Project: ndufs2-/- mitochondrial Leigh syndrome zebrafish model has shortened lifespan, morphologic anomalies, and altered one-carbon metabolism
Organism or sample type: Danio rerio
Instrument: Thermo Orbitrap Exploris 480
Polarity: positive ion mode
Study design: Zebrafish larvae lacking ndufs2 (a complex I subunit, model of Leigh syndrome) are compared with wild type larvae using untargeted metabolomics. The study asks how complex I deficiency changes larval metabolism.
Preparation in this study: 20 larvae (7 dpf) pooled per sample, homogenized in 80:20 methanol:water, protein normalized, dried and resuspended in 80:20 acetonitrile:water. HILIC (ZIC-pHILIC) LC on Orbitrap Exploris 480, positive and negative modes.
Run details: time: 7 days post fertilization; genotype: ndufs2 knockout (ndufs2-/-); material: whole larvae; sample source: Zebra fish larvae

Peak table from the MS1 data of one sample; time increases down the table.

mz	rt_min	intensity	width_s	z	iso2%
208.983	10.20	2.8e5	10	-	-
285.070	10.20	2.5e5	12	-	-
945.572	10.20	1.7e5	10	-	-
1058.356	10.20	1.1e5	13	-	-
649.923	10.20	1.1e5	11	-	-
665.909	10.20	9.7e4	14	-	-
1144.483	10.20	9.0e4	10	-	-
1144.885	10.20	8.4e4	10	-	-
142.939	10.22	6.5e5	19	-	-
305.099	10.22	6.3e5	10	1	-
245.077	10.22	5.3e5	10	-	-
158.913	10.22	5.2e5	16	-	-
262.888	10.22	4.6e5	16	-	-
187.001	10.22	2.7e5	12	-	-
327.081	10.22	1.7e5	10	-	-
257.933	10.22	1.4e5	13	-	-
343.055	10.22	1.3e5	10	-	-
221.008	10.22	1.1e5	12	-	-
1144.683	10.22	1.1e5	7	-	-
249.072	10.25	9.7e5	10	1	-
174.887	10.25	2.4e5	14	-	-
271.054	10.25	2.2e5	9	-	-
206.651	10.25	1.8e5	29	-	-
377.131	10.25	1.3e5	29	-	-
137.983	10.25	1.1e5	7	-	-
220.916	10.25	1.0e5	9	-	-
202.998	10.25	9.7e4	12	-	-
287.028	10.25	9.1e4	7	-	-
509.265	10.25	9.1e4	14	-	-
278.862	10.27	5.8e5	16	-	-
294.836	10.27	2.8e5	14	-	-
398.812	10.27	2.0e5	16	-	-
382.838	10.27	1.1e5	14	-	-
215.081	10.30	1.5e5	14	-	-
414.786	10.30	1.2e5	14	-	-
363.116	10.30	1.0e5	13	-	-
444.033	10.32	1.2e6	19	1	-
606.086	10.32	8.1e5	13	1	-
562.200	10.32	5.7e5	13	1	-
207.156	10.32	2.6e5	10	-	-
628.068	10.32	2.0e5	13	-	-
556.139	10.32	1.9e5	13	-	-
144.982	10.32	1.2e5	73	-	-
298.993	10.32	1.1e5	11	-	-
466.015	10.32	1.1e5	20	-	-
295.103	10.32	1.0e5	17	-	-
314.967	10.32	9.2e4	10	-	-
355.020	10.34	9.6e5	10	1	-
377.002	10.34	1.8e5	10	-	-
584.182	10.34	1.6e5	13	-	-
264.054	10.34	1.6e5	26	-	-
152.057	10.34	1.5e5	24	-	-
164.128	10.34	1.4e5	30	-	-
650.050	10.34	8.4e4	9	-	-
160.061	10.37	2.7e5	20	-	-
329.039	10.37	8.8e4	10	-	-
861.349	10.39	2.8e5	13	1	-
291.083	10.39	2.3e5	10	-	-
313.065	10.39	1.3e5	10	-	-
180.895	10.41	1.6e5	12	-	-
164.921	10.41	1.5e5	14	-	-
307.020	10.41	1.3e5	10	-	-
267.027	10.41	1.3e5	10	-	-
285.038	10.41	1.2e5	12	-	-
302.064	10.41	1.1e5	9	-	-
169.050	10.44	1.3e5	9	-	-
548.167	10.46	1.6e5	16	-	-
367.095	10.46	8.8e4	29	-	-
503.006	10.49	3.3e5	7	-	-
945.488	10.49	8.7e4	16	-	-
477.184	10.51	2.7e5	13	1	-
145.097	10.51	1.2e5	331	-	-
338.031	10.51	1.2e5	13	-	-
180.087	10.51	1.0e5	30	-	-
550.923	10.51	1.0e5	13	-	-
506.959	10.54	1.9e6	13	-	-
528.928	10.54	9.5e5	13	1	13
522.933	10.54	7.3e5	13	1	-
565.983	10.54	6.0e5	11	1	13
544.902	10.54	3.8e5	13	-	-
544.915	10.54	3.5e5	13	-	-
968.946	10.54	3.2e5	9	1	-
1012.898	10.54	2.0e5	10	1	-
248.077	10.54	1.7e5	11	-	-
626.905	10.54	1.6e5	12	-	-
945.655	10.54	1.6e5	7	-	-
674.929	10.54	1.4e5	6	-	-
1012.885	10.54	1.4e5	7	-	-
648.888	10.54	1.3e5	10	-	-
990.929	10.54	1.2e5	9	-	-
568.921	10.54	1.0e5	10	-	-
484.964	10.54	9.8e4	10	-	-
566.897	10.54	9.5e4	12	-	-
1028.872	10.54	8.8e4	6	-	-
1031.260	10.54	8.5e4	17	-	-
524.957	10.56	1.8e6	11	1	15
523.973	10.56	6.5e5	20	1	12
990.915	10.56	4.7e5	10	1	-
528.941	10.56	4.6e5	14	-	-
604.923	10.56	2.7e5	13	-	-
563.950	10.56	2.6e5	11	-	-
569.955	10.56	1.5e5	10	-	-
97.028	10.56	1.4e5	13	-	-
372.949	10.56	1.3e5	14	-	-
484.966	10.56	1.3e5	10	-	-
381.151	10.56	1.2e5	24	-	-
566.925	10.56	9.3e4	13	-	-
140.002	10.58	3.6e5	26	-	-
194.103	10.58	1.2e5	44	-	-
1154.294	10.61	3.6e5	30	-	-
478.125	10.61	1.5e5	11	-	-
160.046	10.61	1.4e5	27	-	-
144.066	10.61	1.1e5	260	-	-
698.974	10.63	5.8e5	10	1	-
306.076	10.63	3.2e5	10	-	-
720.956	10.63	2.0e5	9	1	-
804.327	10.63	1.7e5	14	1	-
345.088	10.63	1.7e5	79	-	-
124.025	10.63	1.2e5	24	-	-
888.536	10.63	9.5e4	11	-	-
192.123	10.65	8.4e5	27	1	-
175.144	10.65	5.2e5	19	1	-
989.932	10.65	1.0e5	10	-	-
722.001	10.65	1.0e5	13	-	-
331.055	10.65	1.0e5	29	-	-
967.963	10.65	9.1e4	9	-	-
581.134	10.65	8.4e4	10	-	-
183.062	10.68	1.8e6	26	1	15
165.051	10.68	1.5e6	24	1	14
181.029	10.68	5.9e5	26	1	-
365.050	10.68	4.3e5	11	-	-
316.052	10.68	3.4e5	14	-	-
297.057	10.68	3.0e5	11	-	-
142.035	10.68	2.8e5	26	-	-
297.007	10.68	2.8e5	16	-	-
158.013	10.68	2.3e5	26	-	-
230.150	10.68	2.0e5	24	-	-
166.052	10.68	1.9e5	23	-	-
164.067	10.68	1.5e5	11	-	-
309.166	10.68	1.3e5	24	-	-
854.125	10.68	1.0e5	14	-	-
275.042	10.68	8.6e4	13	-	-
315.068	10.70	1.1e6	11	1	12
150.113	10.70	1.1e6	193	-	-
274.041	10.70	7.9e5	11	1	17
236.999	10.70	5.7e5	20	-	-
275.025	10.70	5.7e5	11	1	13
201.072	10.70	5.0e5	26	1	14
407.032	10.70	4.9e5	9	-	-
697.989	10.70	4.5e5	10	1	-
256.031	10.70	4.3e5	11	-	-
546.989	10.70	4.1e5	14	1	18
252.973	10.70	4.0e5	20	-	-
215.017	10.70	3.8e5	10	-	-
429.014	10.70	3.0e5	11	-	-
292.052	10.70	2.7e5	11	-	-
184.063	10.70	2.3e5	27	-	-
230.991	10.70	2.1e5	10	-	-
316.069	10.70	1.3e5	13	-	-
312.981	10.70	1.2e5	14	-	-
444.987	10.70	1.0e5	10	-	-
333.079	10.70	1.0e5	13	-	-
1049.996	10.70	1.0e5	19	-	-
354.008	10.70	9.5e4	13	-	-
133.069	10.70	8.6e4	156	-	-
123.041	10.70	8.6e4	11	-	-
315.081	10.73	1.2e6	27	1	-
564.999	10.73	3.2e5	14	-	-
887.996	10.73	2.7e5	17	-	-
1154.494	10.73	2.4e5	29	-	-
406.147	10.73	1.4e5	10	-	-
609.940	10.73	1.2e5	10	-	-
603.939	10.73	1.0e5	16	-	-
505.975	10.75	8.3e5	14	1	11
527.944	10.75	4.9e5	14	-	-
521.949	10.75	2.6e5	13	-	-
543.918	10.75	1.8e5	13	-	-
522.989	10.75	1.0e5	14	-	-
945.572	10.75	9.4e4	14	-	-
1154.394	10.77	2.7e5	21	-	-
527.957	10.77	1.9e5	16	-	-
136.022	10.77	1.7e5	242	-	-
729.073	10.77	1.6e5	13	-	-
543.931	10.77	1.4e5	14	-	-
768.069	10.77	1.3e5	11	-	-
82.900	10.77	8.8e4	11	-	-
268.947	10.77	8.5e4	21	-	-
768.082	10.80	3.4e5	14	1	-
403.133	10.80	2.4e5	32	-	-
125.071	10.80	1.9e5	335	-	-
250.052	10.80	1.6e5	17	-	-
216.135	10.80	1.1e5	21	-	-
784.056	10.80	1.1e5	13	-	-
1073.193	10.82	3.1e5	16	1	-
790.064	10.82	1.2e5	11	-	-
274.955	10.82	1.0e5	29	-	-
172.108	10.85	1.2e5	19	-	-
204.148	10.87	2.0e5	19	-	-
341.004	10.87	9.0e4	21	-	-
946.157	10.87	8.4e4	26	-	-
156.077	10.89	1.9e6	26	-	-
143.118	10.89	1.4e5	17	-	-
257.161	10.89	1.2e5	24	-	-
126.092	10.89	1.2e5	16	-	-
189.074	10.89	8.6e4	39	-	-
384.968	10.92	1.3e5	11	-	-
158.129	10.92	9.6e4	19	-	-
161.129	10.94	9.9e5	17	1	-
400.942	10.94	1.2e5	11	-	-
142.948	10.96	1.3e5	16	-	-
106.086	10.96	1.2e5	170	-	-
114.067	10.96	8.8e4	14	-	-
887.996	10.99	2.3e5	23	-	-
266.160	10.99	2.0e5	37	-	-
146.165	10.99	1.2e5	14	-	-
424.103	10.99	1.0e5	11	-	-
170.129	11.01	1.6e6	33	-	-
176.140	11.01	2.9e5	20	-	-
153.064	11.01	2.4e5	17	-	-
242.285	11.01	1.3e5	332	-	-
888.073	11.04	2.8e5	13	-	-
298.188	11.06	2.6e5	11	-	-
208.170	11.06	2.3e5	340	-	-
152.057	11.11	1.8e5	7	-	-
227.655	11.13	2.9e5	26	-	-
403.133	11.13	1.7e5	17	-	-
112.051	11.13	8.4e4	54	-	-
315.081	11.16	5.6e5	13	1	-
199.040	11.16	3.0e5	20	-	-
583.924	11.16	1.3e5	17	-	-
638.016	11.16	1.2e5	14	-	-
569.948	11.16	8.4e4	13	-	-
643.946	11.18	3.4e5	16	-	-
293.099	11.18	3.0e5	11	-	-
1046.991	11.18	2.3e5	11	-	-
945.906	11.18	2.0e5	14	-	-
962.414	11.18	1.9e5	19	-	-
527.958	11.18	1.8e5	14	-	-
737.996	11.18	1.2e5	13	-	-
1090.945	11.18	1.2e5	11	-	-
545.981	11.20	1.6e6	16	1	-
605.006	11.20	1.3e6	14	1	18
561.955	11.20	5.4e5	17	1	12
1068.960	11.20	3.5e5	10	1	-
152.057	11.20	3.1e5	14	-	-
524.996	11.20	3.0e5	14	-	-
583.937	11.20	2.7e5	20	-	-
561.946	11.20	2.3e5	14	-	-
114.066	11.20	2.3e5	14	-	-
562.995	11.20	1.9e5	11	-	-
431.937	11.20	1.8e5	14	-	-
581.006	11.20	1.2e5	14	-	-
945.740	11.20	1.2e5	21	-	-
583.966	11.20	1.0e5	17	-	-
586.995	11.23	1.3e6	14	1	15
585.961	11.23	6.3e5	16	1	12
567.951	11.23	4.6e5	17	1	-
567.963	11.23	4.3e5	20	-	-
601.935	11.23	2.4e5	13	-	-
194.139	11.23	2.3e5	26	-	-
359.257	11.23	2.1e5	10	-	-
171.133	11.23	1.7e5	282	-	-
748.265	11.23	1.1e5	11	-	-
1090.930	11.23	1.0e5	9	-	-
606.371	11.23	8.4e4	49	-	-
602.973	11.23	8.3e4	10	-	-
220.648	11.25	1.3e6	19	2	-
185.129	11.25	5.9e5	17	-	-
440.288	11.25	2.1e5	19	1	-
665.927	11.25	2.1e5	16	-	-
357.243	11.25	1.7e5	21	-	-
357.257	11.25	1.4e5	23	-	-
607.943	11.25	1.1e5	19	-	-
376.908	11.25	9.2e4	13	-	-
605.948	11.25	8.6e4	20	-	-
623.917	11.25	8.5e4	19	-	-
464.083	11.27	4.1e5	13	1	-
687.910	11.27	1.4e5	20	-	-
605.919	11.27	1.4e5	19	-	-
589.945	11.27	1.2e5	20	-	-
703.884	11.27	9.0e4	17	-	-
888.382	11.30	1.2e5	23	-	-
945.990	11.32	1.0e5	16	-	-
185.631	11.32	9.0e4	21	-	-
90.055	11.35	8.9e5	159	-	-
499.081	11.35	1.7e5	11	-	-
170.129	11.37	1.7e6	20	-	-
179.631	11.37	7.4e5	20	-	-
208.118	11.37	4.3e5	352	-	-
945.823	11.37	1.3e5	4	-	-
603.025	11.39	7.2e5	13	1	-
358.248	11.39	3.2e5	21	-	-
618.999	11.39	3.1e5	11	1	-
581.043	11.39	8.4e4	11	-	-
598.070	11.42	9.4e5	11	1	-
422.037	11.42	1.7e5	11	-	-
250.039	11.44	5.0e5	11	-	-
625.007	11.44	3.6e5	13	1	-
434.986	11.44	3.2e5	13	-	-
640.981	11.44	2.5e5	13	-	-
426.993	11.44	1.3e5	14	-	-
646.989	11.44	1.0e5	14	-	-
662.963	11.47	1.1e5	16	-	-
341.004	11.49	7.7e5	10	1	-
642.096	11.49	1.7e5	13	-	-
296.044	11.49	1.5e5	11	-	-
362.986	11.49	1.3e5	11	-	-
358.031	11.49	9.7e4	11	-	-
195.123	11.56	2.9e5	79	-	-
378.115	11.56	1.2e5	11	-	-
116.071	11.58	1.8e6	32	1	-
171.150	11.58	1.3e6	6	-	-
115.087	11.58	3.5e5	26	-	-
158.922	11.58	9.2e4	66	-	-
144.928	11.68	2.9e5	59	-	-
364.100	11.68	1.8e5	12	-	-
258.182	11.68	9.1e4	22	-	-
233.161	11.70	1.2e5	27	-	-
164.930	11.70	1.1e5	57	-	-
199.132	11.70	9.7e4	13	-	-
303.204	11.70	9.0e4	14	-	-
160.902	11.73	2.0e5	60	-	-
146.166	11.75	3.5e5	46	-	-
367.095	11.75	1.1e5	33	-	-
247.166	11.87	4.4e5	33	1	-
122.081	11.87	2.3e5	6	-	-
180.904	11.87	1.3e5	57	-	-
114.066	11.87	1.1e5	9	-	-
222.002	11.87	1.0e5	44	-	-
452.882	11.87	9.4e4	43	-	-
280.097	11.87	8.8e4	39	-	-
189.135	11.90	5.1e5	19	-	-
128.954	11.90	1.7e5	56	-	-
374.905	11.90	1.1e5	49	-	-
390.879	11.90	9.7e4	46	-	-
132.102	11.99	1.6e6	19	-	-
325.161	12.06	2.6e5	19	-	-
468.856	12.09	8.3e4	45	-	-
124.059	12.11	9.1e4	42	-	-
393.949	12.14	1.2e5	43	-	-
298.945	12.14	8.8e4	53	-	-
409.020	12.16	1.0e5	34	-	-
285.193	12.18	8.7e4	21	-	-
153.064	12.23	2.2e5	21	-	-
161.129	12.28	9.4e5	23	-	-
195.123	12.28	3.0e5	31	-	-
388.024	12.28	2.7e5	9	-	-
144.102	12.28	1.9e5	14	-	-
132.102	12.30	1.8e6	27	-	-
120.102	12.30	5.3e5	215	-	-
194.118	12.30	4.6e5	401	-	-
1134.987	12.30	1.7e5	23	-	-
464.006	12.30	1.5e5	10	-	-
198.161	12.30	9.6e4	132	-	-
419.972	12.30	9.3e4	6	-	-
170.129	12.33	1.9e6	132	-	-
131.082	12.33	4.6e5	320	-	-
260.198	12.33	3.0e5	16	-	-
248.036	12.33	1.2e5	14	-	-
246.182	12.35	1.8e6	19	1	-
315.081	12.35	1.8e6	7	1	-
687.112	12.35	1.3e6	20	1	7
681.104	12.35	1.0e6	9	1	-
366.042	12.35	9.8e5	29	-	-
667.106	12.35	9.8e5	9	1	-
89.071	12.35	9.7e5	246	-	-
382.016	12.35	9.0e5	27	-	-
293.099	12.35	8.0e5	7	-	-
210.080	12.35	7.9e5	27	-	-
555.148	12.35	5.9e5	10	-	-
689.088	12.35	5.7e5	10	1	-
406.057	12.35	4.5e5	16	-	-
711.070	12.35	2.6e5	11	1	-
397.990	12.35	2.5e5	24	-	-
705.062	12.35	2.3e5	11	-	-
308.092	12.35	2.2e5	11	-	-
383.131	12.35	2.1e5	7	-	-
149.024	12.35	2.1e5	340	-	-
704.089	12.35	2.1e5	19	-	-
727.044	12.35	2.1e5	16	-	-
443.152	12.35	1.9e5	7	-	-
1010.158	12.35	1.9e5	7	1	-
405.073	12.35	1.9e5	13	-	-
1030.165	12.35	1.6e5	17	-	-
226.181	12.35	1.6e5	29	-	-
345.057	12.35	1.6e5	11	-	-
422.037	12.35	1.5e5	11	-	-
290.270	12.35	1.5e5	173	-	-
719.060	12.35	1.5e5	16	-	-
553.132	12.35	1.3e5	9	-	-
353.120	12.35	1.3e5	6	-	-
263.088	12.35	1.3e5	9	-	-
126.970	12.35	1.2e5	26	-	-
1032.141	12.35	1.1e5	9	-	-
741.041	12.35	1.0e5	21	-	-
158.154	12.35	1.0e5	50	-	-
743.107	12.35	1.0e5	7	-	-
232.062	12.35	1.0e5	10	-	-
226.035	12.35	9.8e4	7	-	-
171.150	12.37	1.5e6	88	-	-
